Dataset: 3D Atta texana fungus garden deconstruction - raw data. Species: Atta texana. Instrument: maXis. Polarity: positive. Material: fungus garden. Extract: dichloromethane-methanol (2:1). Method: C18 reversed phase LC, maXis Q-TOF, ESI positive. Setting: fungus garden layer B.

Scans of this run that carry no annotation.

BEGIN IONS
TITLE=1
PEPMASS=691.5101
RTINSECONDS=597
465.2435 9
467.2447 6
577.3697 34
578.3652 17
579.3802 19
580.3835 6
647.4202 5
689.4953 82
689.6132 8
691.5116 100
END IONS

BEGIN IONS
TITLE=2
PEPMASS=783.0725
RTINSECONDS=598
115.1112 23
117.0886 11
173.1530 100
174.1553 11
185.1324 17
214.1547 18
231.1966 32
289.2351 18
429.2816 10
521.3903 9
END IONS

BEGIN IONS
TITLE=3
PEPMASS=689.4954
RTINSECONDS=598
241.0710 14
465.2445 14
535.3010 10
573.4793 6
577.3708 38
578.3750 8
579.3849 17
580.3961 6
673.5543 7
689.4892 100
END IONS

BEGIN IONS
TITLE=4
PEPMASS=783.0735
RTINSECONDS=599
117.0891 15
173.1545 100
185.1344 13
214.1540 33
231.1945 37
233.1757 15
290.2440 14
291.2133 10
311.2117 12
429.2763 11
END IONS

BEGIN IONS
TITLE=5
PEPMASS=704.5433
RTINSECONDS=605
190.1232 40
245.1166 31
286.1436 83
287.1467 22
304.1540 71
322.1650 100
323.1679 26
350.1605 55
434.2880 49
462.2828 43
END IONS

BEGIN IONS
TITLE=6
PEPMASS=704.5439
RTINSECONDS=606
190.1222 27
245.1149 21
286.1434 69
304.1535 56
322.1642 100
323.1668 17
350.1598 71
434.2906 48
462.2838 48
704.5455 18
END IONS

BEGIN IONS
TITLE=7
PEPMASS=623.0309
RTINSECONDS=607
331.9491 11
393.9710 20
413.9737 25
415.9704 25
455.9888 28
475.9922 20
477.9893 53
540.0061 100
558.0170 25
623.0371 59
END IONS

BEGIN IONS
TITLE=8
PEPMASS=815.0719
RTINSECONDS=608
115.1129 12
173.1546 100
174.1584 19
185.1336 11
231.2000 20
232.1982 11
233.1730 9
243.1866 12
289.2356 12
815.0713 22
END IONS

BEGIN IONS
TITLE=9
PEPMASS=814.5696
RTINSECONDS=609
115.1125 27
173.1530 100
185.1301 27
231.1950 26
233.1733 18
243.1732 16
289.2399 15
311.2150 14
371.2397 19
814.5698 56
END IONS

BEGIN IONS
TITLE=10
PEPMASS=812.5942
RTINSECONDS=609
173.1526 100
174.1555 26
175.1301 12
185.1324 17
214.1534 25
231.1942 52
232.2024 12
233.1763 30
243.1777 12
429.2859 12
END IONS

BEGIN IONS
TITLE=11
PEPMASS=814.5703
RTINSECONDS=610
115.1123 32
173.1531 100
185.1311 25
214.1560 35
231.1973 62
233.1731 15
347.2751 20
369.2568 26
371.2376 19
814.5676 98
END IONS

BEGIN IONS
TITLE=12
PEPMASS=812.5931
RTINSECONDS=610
115.1114 28
173.1532 100
174.1571 13
175.1331 10
185.1332 24
214.1543 16
231.1934 36
233.1751 11
243.1743 16
371.2444 12
END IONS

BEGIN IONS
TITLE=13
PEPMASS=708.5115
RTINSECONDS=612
439.2042 24
495.2646 83
496.2678 26
551.3273 100
552.3320 29
607.3896 95
608.3942 35
609.4017 10
663.4534 60
664.4592 22
END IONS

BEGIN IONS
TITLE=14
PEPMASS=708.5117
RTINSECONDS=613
439.2038 14
495.2657 89
496.2692 27
551.3283 100
552.3312 36
607.3906 79
608.3944 32
609.3986 8
663.4537 50
664.4568 23
END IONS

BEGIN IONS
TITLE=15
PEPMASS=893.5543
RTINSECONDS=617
539.2387 100
540.2433 32
541.2548 6
570.2527 6
583.2241 8
615.2556 19
616.2572 15
893.5557 21
END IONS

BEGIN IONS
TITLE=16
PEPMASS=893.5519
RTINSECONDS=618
539.2426 100
540.2463 30
541.2532 5
583.2320 5
615.2570 33
616.2602 12
893.5583 25
END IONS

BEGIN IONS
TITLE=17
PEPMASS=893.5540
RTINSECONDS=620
539.2408 100
540.2444 38
541.2387 5
583.2333 6
615.2552 34
616.2602 15
893.5546 32
END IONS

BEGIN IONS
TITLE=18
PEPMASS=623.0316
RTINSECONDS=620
310.9387 13
393.9637 23
413.9793 24
415.9760 14
455.9822 20
475.9902 38
477.9882 36
540.0057 100
558.0192 29
623.0302 97
END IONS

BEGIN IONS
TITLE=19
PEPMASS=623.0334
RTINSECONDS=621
269.9350 18
289.9452 18
353.9575 25
413.9706 36
415.9673 19
455.9914 23
475.9946 21
477.9889 45
540.0038 100
558.0196 19
END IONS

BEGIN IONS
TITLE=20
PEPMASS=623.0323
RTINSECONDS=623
393.9726 31
413.9766 17
415.9811 15
455.9864 13
475.9994 15
477.9910 36
540.0068 100
541.0068 10
558.0241 11
623.0316 70
END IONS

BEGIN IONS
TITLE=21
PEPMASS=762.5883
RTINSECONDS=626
184.0776 14
336.2123 25
382.2249 16
448.3415 17
494.3458 30
495.3492 21
606.4774 24
607.4783 14
650.4631 22
762.5863 100
END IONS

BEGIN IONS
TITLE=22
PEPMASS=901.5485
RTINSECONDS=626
563.2338 73
564.2275 33
591.2556 16
607.2557 33
608.2510 21
622.2396 23
623.2466 100
624.2542 38
625.2576 36
901.5434 37
END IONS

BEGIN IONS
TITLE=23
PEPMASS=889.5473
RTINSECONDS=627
539.2404 96
551.2274 43
592.2640 29
593.2739 45
610.2438 24
611.2518 100
612.2672 24
615.2579 23
887.5696 28
889.5490 46
END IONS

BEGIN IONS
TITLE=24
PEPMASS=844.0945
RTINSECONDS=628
115.1141 27
117.0938 14
173.1530 100
214.1533 19
231.1953 31
233.1750 22
289.2389 14
313.0902 26
429.2816 16
844.0917 47
END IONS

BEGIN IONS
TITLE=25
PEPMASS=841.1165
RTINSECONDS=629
115.1132 19
173.1550 100
175.1340 10
185.1317 15
231.1961 32
233.1719 19
249.2093 7
295.0801 7
313.0889 15
369.1555 11
END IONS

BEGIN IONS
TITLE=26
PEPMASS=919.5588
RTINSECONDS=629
518.2341 34
563.2603 37
578.2881 85
579.2933 26
591.2618 33
604.2653 38
622.2773 37
901.5473 25
902.5574 44
919.5598 100
END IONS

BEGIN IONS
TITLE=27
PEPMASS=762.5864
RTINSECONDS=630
254.1352 10
334.2035 10
351.2203 11
392.2744 10
494.3598 11
604.4526 10
606.4774 15
650.4697 43
651.4722 23
762.5914 100
END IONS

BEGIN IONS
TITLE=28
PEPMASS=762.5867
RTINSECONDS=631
408.2008 22
464.2624 8
492.3289 16
494.3516 24
538.3439 8
604.4582 14
606.4772 22
650.4730 28
651.4684 8
762.5884 100
END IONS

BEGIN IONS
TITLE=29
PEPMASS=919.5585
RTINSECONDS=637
560.2379 10
579.2552 12
591.2582 100
592.2657 42
593.2592 18
607.2530 14
639.2771 13
677.2988 32
678.3076 12
919.5677 24
END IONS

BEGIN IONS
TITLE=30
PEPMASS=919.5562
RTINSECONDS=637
531.2401 17
532.2405 15
559.2361 11
591.2552 100
592.2623 29
639.2803 11
659.2825 13
677.2956 29
678.3109 11
919.5593 13
END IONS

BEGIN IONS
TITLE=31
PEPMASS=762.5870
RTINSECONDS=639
260.1280 9
306.1356 24
362.1950 14
372.1768 8
418.2598 11
474.3230 10
606.4680 11
650.4600 52
651.4759 14
762.5880 100
END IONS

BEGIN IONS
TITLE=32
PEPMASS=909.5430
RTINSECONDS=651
478.2353 8
538.2060 8
539.2328 47
540.2343 26
568.2277 8
615.2582 10
627.2491 18
628.2525 15
906.5305 9
909.5394 100
END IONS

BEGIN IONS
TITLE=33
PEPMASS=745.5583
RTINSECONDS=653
195.0050 7
239.0393 4
411.3684 4
447.2895 5
521.3052 11
633.4301 16
634.4384 7
674.5565 5
743.5700 6
745.5601 100
END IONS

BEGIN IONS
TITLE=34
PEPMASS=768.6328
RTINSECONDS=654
149.0611 12
195.0003 37
195.0652 12
221.0446 33
222.0389 9
239.0543 100
240.0558 15
257.0660 45
258.0687 14
369.1882 18
END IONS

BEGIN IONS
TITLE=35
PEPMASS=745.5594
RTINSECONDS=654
145.1030 6
195.0054 5
223.0556 7
521.3109 10
522.3126 11
633.4374 49
634.4299 18
715.5209 6
743.5972 7
745.5612 100
END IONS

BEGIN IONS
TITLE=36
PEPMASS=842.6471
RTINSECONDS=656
161.1369 7
235.1045 8
240.9041 7
293.2540 7
331.0410 6
394.3476 7
563.3845 7
616.3478 6
840.6379 14
842.6508 100
END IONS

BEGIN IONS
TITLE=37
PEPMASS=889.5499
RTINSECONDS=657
533.2159 32
534.2188 13
550.2258 9
561.2155 11
593.2411 100
594.2443 44
611.2510 52
612.2512 26
887.5694 11
889.5449 10
END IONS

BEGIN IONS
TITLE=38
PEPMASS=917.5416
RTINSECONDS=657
517.2263 24
552.2352 41
553.2380 24
579.2352 38
621.2306 43
622.2407 21
639.2421 100
640.2472 43
899.5394 26
901.5415 18
END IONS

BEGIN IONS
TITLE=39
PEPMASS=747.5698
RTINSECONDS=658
151.1187 4
176.9886 5
187.1361 4
432.3467 5
523.3090 7
633.4268 18
635.4512 21
636.4518 10
745.5524 38
747.5780 100
END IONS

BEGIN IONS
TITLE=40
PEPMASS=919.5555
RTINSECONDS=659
503.2369 28
579.2457 12
623.2401 14
625.2653 11
639.2358 22
832.5337 18
901.5336 18
901.5580 22
902.5424 13
919.5591 100
END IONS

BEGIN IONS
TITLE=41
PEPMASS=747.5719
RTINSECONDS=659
195.0000 4
241.0698 3
281.2632 3
523.3195 7
617.4609 3
633.4357 3
635.4482 25
636.4595 8
745.5580 9
747.5707 100
END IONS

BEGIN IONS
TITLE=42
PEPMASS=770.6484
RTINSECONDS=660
151.0710 9
195.0052 11
195.0638 11
197.0746 9
221.0399 8
223.0598 10
241.0713 100
242.0739 11
243.0740 8
371.2028 7
END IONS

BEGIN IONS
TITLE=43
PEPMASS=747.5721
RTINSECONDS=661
106.0667 6
145.1068 5
177.1709 5
195.0019 6
633.4265 15
635.4484 30
636.4561 8
637.4636 6
745.5533 24
747.5721 100
END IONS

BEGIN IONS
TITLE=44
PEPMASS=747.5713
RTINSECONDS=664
101.0634 6
181.0787 4
307.1443 5
337.0142 5
521.3016 14
633.4303 20
635.4449 29
636.4540 12
745.5502 43
747.5742 100
END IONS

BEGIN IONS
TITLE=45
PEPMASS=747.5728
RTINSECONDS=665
241.0705 6
307.2175 6
520.3517 4
523.3259 14
561.3419 5
633.4238 12
635.4523 33
636.4556 6
745.5577 44
747.5729 100
END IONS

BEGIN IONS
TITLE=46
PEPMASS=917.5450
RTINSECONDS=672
185.1300 5
355.0685 5
607.2458 9
621.2397 50
622.2387 20
639.2480 100
640.2476 50
641.2556 12
901.5605 7
917.5419 17
END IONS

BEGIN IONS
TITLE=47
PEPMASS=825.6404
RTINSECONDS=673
102.1290 5
155.0721 6
177.0860 6
219.1045 7
235.2091 7
340.2141 6
413.0016 6
424.3545 5
499.3496 6
825.6489 100
END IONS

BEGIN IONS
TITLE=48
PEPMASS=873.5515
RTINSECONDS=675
535.2326 53
536.2384 11
593.2732 4
594.2477 23
595.2529 100
596.2563 34
597.2625 6
873.5553 57
END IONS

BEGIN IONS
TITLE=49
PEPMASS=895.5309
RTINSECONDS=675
541.2205 100
542.2263 34
543.2258 5
585.2147 4
617.2351 19
618.2362 10
895.5382 15
END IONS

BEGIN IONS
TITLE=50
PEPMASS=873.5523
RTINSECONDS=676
535.2325 50
536.2407 26
537.2384 5
594.2499 24
595.2541 100
596.2574 33
597.2599 9
873.5548 51
END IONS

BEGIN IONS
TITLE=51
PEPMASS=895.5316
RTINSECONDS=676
541.2220 100
542.2248 36
543.2236 6
585.2119 4
616.2223 5
617.2392 28
618.2400 10
895.5325 14
END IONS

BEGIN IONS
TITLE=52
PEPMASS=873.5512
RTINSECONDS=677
535.2341 78
536.2383 20
537.2469 8
592.2634 5
594.2492 32
595.2568 100
596.2603 45
597.2640 11
871.5781 4
873.5538 54
END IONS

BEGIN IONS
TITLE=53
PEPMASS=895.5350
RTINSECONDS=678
185.9854 4
233.1956 6
541.2214 100
542.2232 36
543.2289 7
585.2225 6
617.2363 14
618.2333 12
623.2568 6
895.5322 10
END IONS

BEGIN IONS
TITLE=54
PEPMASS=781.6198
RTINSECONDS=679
173.1525 6
177.1131 4
208.1073 5
307.1866 5
343.2195 5
371.2544 5
744.5653 5
764.5767 5
779.4789 5
781.6151 100
END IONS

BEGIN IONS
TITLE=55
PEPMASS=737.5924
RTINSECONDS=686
193.1279 5
283.2566 6
295.2235 8
355.1899 5
413.2047 5
459.1878 5
579.0602 5
600.9866 5
651.5710 5
737.5897 100
END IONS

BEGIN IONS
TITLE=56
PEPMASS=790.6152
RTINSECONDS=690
176.0274 5
248.2187 5
259.1643 6
420.2699 36
421.2704 9
422.2699 5
573.3202 5
722.6264 100
723.6323 52
724.6636 10
END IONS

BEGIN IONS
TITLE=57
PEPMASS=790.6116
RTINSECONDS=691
120.9877 4
420.2725 22
722.6257 100
723.6294 45
724.6349 11
END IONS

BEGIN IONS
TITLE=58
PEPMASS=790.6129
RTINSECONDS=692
420.2724 24
722.6265 100
723.6292 48
724.6363 17
790.6115 5
END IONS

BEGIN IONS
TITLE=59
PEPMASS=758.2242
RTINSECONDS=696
167.0559 47
225.0390 25
239.0945 33
281.0518 27
299.0629 100
300.0612 30
301.0612 27
359.0269 63
415.0317 19
416.0336 30
END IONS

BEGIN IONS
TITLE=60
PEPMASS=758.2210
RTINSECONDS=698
167.0567 35
225.0432 26
239.0947 53
281.0508 23
299.0636 100
344.9777 15
355.0698 29
359.0287 54
360.0291 34
429.0869 22
END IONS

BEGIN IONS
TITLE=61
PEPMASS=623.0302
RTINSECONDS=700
221.1472 14
331.9523 15
393.9719 19
457.9902 13
475.9958 21
477.9891 18
540.0035 100
558.0270 19
621.4257 21
623.0342 59
END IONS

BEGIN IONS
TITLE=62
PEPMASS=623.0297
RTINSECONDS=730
393.9712 22
413.9760 13
415.9732 18
455.9869 16
475.9968 25
477.9897 36
540.0070 100
541.0118 15
558.0163 30
623.0338 83
END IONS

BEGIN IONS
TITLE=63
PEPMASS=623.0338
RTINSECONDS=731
331.9512 18
393.9720 27
415.9755 17
455.9864 21
475.9916 19
477.9896 42
540.0046 100
541.0089 16
558.0173 32
623.0322 97
END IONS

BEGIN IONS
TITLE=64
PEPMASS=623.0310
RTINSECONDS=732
331.9500 12
393.9713 19
415.9760 12
455.9884 17
475.9925 25
477.9906 39
540.0062 100
541.0095 13
558.0154 28
623.0286 83
END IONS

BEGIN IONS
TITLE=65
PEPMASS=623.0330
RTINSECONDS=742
331.9541 16
393.9682 30
413.9745 20
415.9719 16
455.9854 24
475.9937 24
477.9870 43
540.0051 100
558.0145 35
623.0302 84
END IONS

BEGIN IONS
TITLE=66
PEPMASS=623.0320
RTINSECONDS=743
331.9548 17
393.9684 29
413.9750 13
455.9850 16
475.9920 18
477.9903 39
540.0063 98
541.0131 12
558.0141 31
623.0339 100
END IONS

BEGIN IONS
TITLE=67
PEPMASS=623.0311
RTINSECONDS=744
331.9547 15
393.9701 22
413.9770 16
455.9864 19
475.9959 26
477.9895 44
540.0079 100
541.0076 14
558.0162 35
623.0327 96
END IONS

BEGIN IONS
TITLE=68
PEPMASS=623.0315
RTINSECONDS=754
393.9706 22
413.9768 17
415.9705 13
455.9874 22
475.9947 24
477.9893 40
540.0056 100
541.0090 13
558.0174 36
623.0308 98
END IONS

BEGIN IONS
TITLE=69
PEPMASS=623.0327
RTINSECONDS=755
331.9525 12
393.9701 24
413.9759 15
415.9713 15
455.9870 19
475.9936 24
477.9883 37
540.0058 100
558.0159 33
623.0320 88
END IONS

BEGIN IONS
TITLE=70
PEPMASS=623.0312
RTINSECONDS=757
331.9530 14
393.9709 24
413.9753 17
415.9725 14
455.9870 20
475.9919 24
477.9885 39
540.0050 100
558.0160 31
623.0307 88
END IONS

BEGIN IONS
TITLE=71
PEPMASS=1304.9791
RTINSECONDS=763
622.0350 28
683.9473 10
684.9573 8
701.9618 100
702.9811 7
703.9630 37
704.9583 9
711.9525 16
713.9435 8
1304.9670 23
END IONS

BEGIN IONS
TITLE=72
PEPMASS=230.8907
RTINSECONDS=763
121.9751 55
124.0900 87
148.0857 45
149.0787 53
174.8996 60
184.9268 48
192.9062 45
196.1059 47
204.9388 100
210.9197 81
END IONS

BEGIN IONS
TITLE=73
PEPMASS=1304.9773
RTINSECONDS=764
622.0339 16
683.9492 9
701.9623 100
702.9641 21
703.9568 30
711.9750 11
724.9843 7
847.5295 7
1127.2365 8
1304.9655 32
END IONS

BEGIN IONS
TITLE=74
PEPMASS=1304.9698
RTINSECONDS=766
622.0323 10
683.9517 22
701.9634 100
702.9642 25
703.0134 6
703.9582 52
711.9439 9
726.9713 7
973.5875 6
1304.9652 21
END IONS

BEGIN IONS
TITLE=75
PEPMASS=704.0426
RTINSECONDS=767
216.0147 6
267.9057 7
394.7922 9
402.8289 7
520.7827 6
547.7385 8
602.0293 15
622.0442 12
644.0076 100
645.0120 20
END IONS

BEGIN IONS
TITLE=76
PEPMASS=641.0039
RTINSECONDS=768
410.7764 30
455.9954 23
456.3527 24
491.1908 22
512.8285 23
516.1833 27
538.0229 23
551.8307 27
583.0267 25
602.0184 100
END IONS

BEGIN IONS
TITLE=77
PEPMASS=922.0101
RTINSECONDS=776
300.1267 7
408.0260 6
409.0142 9
556.8189 6
579.6571 6
622.0251 34
661.3339 6
687.9150 7
902.9737 8
922.0152 100
END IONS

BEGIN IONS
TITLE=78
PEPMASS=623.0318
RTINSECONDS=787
393.9712 21
413.9770 13
415.9717 15
455.9887 18
475.9938 23
477.9894 39
540.0060 96
541.0095 11
558.0169 33
623.0328 100
END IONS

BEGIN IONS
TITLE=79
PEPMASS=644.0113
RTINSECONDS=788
205.9665 7
341.1048 6
378.4250 6
414.9698 6
433.9879 6
450.7583 6
477.9877 6
582.0119 7
602.0194 21
644.0095 100
END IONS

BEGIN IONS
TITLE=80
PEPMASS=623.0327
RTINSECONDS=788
331.9547 12
393.9717 21
413.9771 14
415.9738 13
455.9873 18
475.9936 22
477.9900 39
540.0065 100
558.0189 33
623.0331 96
END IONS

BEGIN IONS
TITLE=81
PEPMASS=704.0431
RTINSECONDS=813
334.9383 4
394.8429 5
501.9754 6
602.0251 23
622.0306 4
639.9865 4
644.0104 100
END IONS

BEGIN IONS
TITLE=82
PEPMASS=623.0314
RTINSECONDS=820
393.9712 24
413.9775 15
415.9736 14
455.9896 19
475.9934 23
477.9895 36
540.0063 100
541.0089 11
558.0167 33
623.0325 92
END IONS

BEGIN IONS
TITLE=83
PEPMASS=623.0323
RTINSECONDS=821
393.9701 19
413.9773 13
415.9723 13
455.9866 20
475.9931 19
477.9890 37
540.0061 92
541.0081 12
558.0167 31
623.0321 100
END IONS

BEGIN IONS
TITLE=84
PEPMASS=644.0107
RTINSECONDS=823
246.9837 7
378.8607 7
493.8343 7
518.0056 6
583.0161 6
585.9856 7
602.0126 19
603.0211 11
641.4982 8
644.0105 100
END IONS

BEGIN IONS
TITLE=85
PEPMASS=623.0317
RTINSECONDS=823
393.9701 20
413.9767 15
415.9721 16
455.9875 16
475.9929 22
477.9895 38
540.0062 99
541.0072 11
558.0168 36
623.0309 100
END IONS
